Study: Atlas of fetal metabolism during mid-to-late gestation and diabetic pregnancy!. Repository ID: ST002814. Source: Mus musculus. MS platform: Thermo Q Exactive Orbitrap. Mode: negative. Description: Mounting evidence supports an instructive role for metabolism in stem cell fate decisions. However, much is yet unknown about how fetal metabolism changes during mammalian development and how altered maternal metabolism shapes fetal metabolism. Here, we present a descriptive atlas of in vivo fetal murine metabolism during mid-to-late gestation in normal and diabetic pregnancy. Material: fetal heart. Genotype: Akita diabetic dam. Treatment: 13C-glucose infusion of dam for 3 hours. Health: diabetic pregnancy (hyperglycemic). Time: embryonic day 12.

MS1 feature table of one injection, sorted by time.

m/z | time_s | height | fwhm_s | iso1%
174.0296 | 495 | 6.8e4 | 16 | -
211.0241 | 495 | 6.8e4 | 25 | -
272.0886 | 495 | 6.4e4 | 22 | -
297.0824 | 495 | 5.8e4 | 28 | -
279.0829 | 495 | 5.3e4 | 16 | -
343.0906 | 495 | 5.3e4 | 16 | -
382.0998 | 495 | 4.8e4 | 19 | -
352.0965 | 495 | 2.5e4 | 19 | -
100.0391 | 495 | 1.9e4 | 13 | -
114.0184 | 498 | 3.5e5 | 19 | -
175.0369 | 498 | 1.2e5 | 19 | -
178.0536 | 498 | 7.8e4 | 19 | -
133.0264 | 498 | 7.1e4 | 25 | -
645.2149 | 498 | 6.4e4 | 16 | -
462.1485 | 498 | 6.4e4 | 16 | -
357.1063 | 498 | 5.7e4 | 16 | -
117.0091 | 498 | 4.9e4 | 16 | -
134.0191 | 498 | 4.6e4 | 19 | -
133.0729 | 498 | 4.5e4 | 19 | -
463.1523 | 498 | 4.2e4 | 13 | -
464.1551 | 498 | 3.9e4 | 16 | -
283.1047 | 498 | 2.9e4 | 13 | -
343.1266 | 498 | 2.7e4 | 16 | -
132.0239 | 501 | 2.6e5 | 16 | -
301.0650 | 501 | 2.4e5 | 19 | -
132.0250 | 501 | 2.1e5 | 13 | -
181.0134 | 501 | 2.0e5 | 25 | -
132.0342 | 501 | 2.0e5 | 19 | -
131.9882 | 501 | 1.4e5 | 22 | -
132.0084 | 501 | 1.3e5 | 16 | -
116.0058 | 501 | 1.3e5 | 22 | -
302.0684 | 501 | 1.2e5 | 19 | -
159.0288 | 501 | 1.2e5 | 31 | -
132.0357 | 501 | 8.9e4 | 19 | -
173.9782 | 501 | 8.6e4 | 19 | -
303.0718 | 501 | 8.6e4 | 16 | -
132.0176 | 501 | 7.9e4 | 16 | -
174.0731 | 501 | 6.0e4 | 13 | -
278.0515 | 501 | 5.2e4 | 19 | -
304.0752 | 501 | 3.5e4 | 12 | -
279.0266 | 501 | 2.9e4 | 12 | -
137.0233 | 501 | 2.2e4 | 38 | -
221.0661 | 501 | 2.1e4 | 19 | -
131.0338 | 504 | 3.3e5 | 22 | 14
132.0121 | 504 | 2.9e5 | 22 | -
366.0671 | 504 | 2.2e5 | 16 | 14
300.0486 | 504 | 1.9e5 | 25 | 20
289.0563 | 504 | 1.5e5 | 16 | -
131.9893 | 504 | 1.2e5 | 19 | -
448.1329 | 504 | 7.6e4 | 13 | -
374.0854 | 504 | 7.3e4 | 22 | -
191.0087 | 504 | 7.2e4 | 22 | -
265.0674 | 504 | 6.1e4 | 16 | -
329.0601 | 504 | 6.0e4 | 13 | -
132.0208 | 504 | 5.7e4 | 13 | -
132.0407 | 504 | 5.2e4 | 16 | -
474.1446 | 504 | 4.6e4 | 34 | -
184.0357 | 504 | 4.2e4 | 12 | -
105.9347 | 504 | 4.1e4 | 77 | -
147.0188 | 504 | 2.9e4 | 28 | -
206.0089 | 504 | 2.8e4 | 62 | -
102.0265 | 504 | 2.2e4 | 19 | -
137.0264 | 504 | 2.1e4 | 31 | -
154.0110 | 507 | 2.3e5 | 19 | -
304.0438 | 507 | 1.8e5 | 15 | 34
384.0778 | 507 | 1.2e5 | 19 | -
308.0985 | 507 | 1.2e5 | 19 | -
343.1174 | 507 | 1.0e5 | 16 | -
132.0685 | 507 | 8.6e4 | 25 | -
346.0387 | 507 | 8.5e4 | 15 | -
337.0777 | 507 | 6.9e4 | 16 | -
243.0981 | 507 | 6.5e4 | 15 | -
147.0220 | 507 | 5.6e4 | 28 | -
392.0961 | 507 | 5.2e4 | 19 | -
284.0387 | 507 | 5.2e4 | 15 | -
162.0397 | 507 | 5.0e4 | 37 | -
129.0340 | 507 | 5.0e4 | 35 | -
309.1018 | 507 | 4.8e4 | 40 | -
305.9951 | 507 | 4.1e4 | 12 | -
146.9812 | 507 | 4.0e4 | 35 | -
304.0609 | 507 | 3.8e4 | 19 | -
310.1051 | 507 | 3.7e4 | 15 | -
314.1185 | 507 | 3.6e4 | 12 | -
156.0178 | 507 | 3.2e4 | 15 | -
184.9891 | 507 | 3.0e4 | 32 | -
127.9977 | 507 | 2.5e4 | 31 | -
169.9850 | 507 | 2.1e4 | 12 | -
558.0634 | 510 | 3.3e5 | 19 | 20
85.0282 | 510 | 2.6e5 | 35 | -
99.0074 | 510 | 2.0e5 | 22 | -
337.0411 | 510 | 1.1e5 | 22 | -
83.0125 | 510 | 9.9e4 | 35 | -
186.0397 | 510 | 7.4e4 | 19 | -
364.0497 | 510 | 7.3e4 | 15 | -
364.9845 | 510 | 5.9e4 | 16 | -
382.9954 | 510 | 5.8e4 | 35 | -
155.0144 | 510 | 5.7e4 | 19 | -
187.9871 | 510 | 5.6e4 | 19 | -
190.0134 | 510 | 5.1e4 | 19 | -
533.1346 | 510 | 4.0e4 | 13 | -
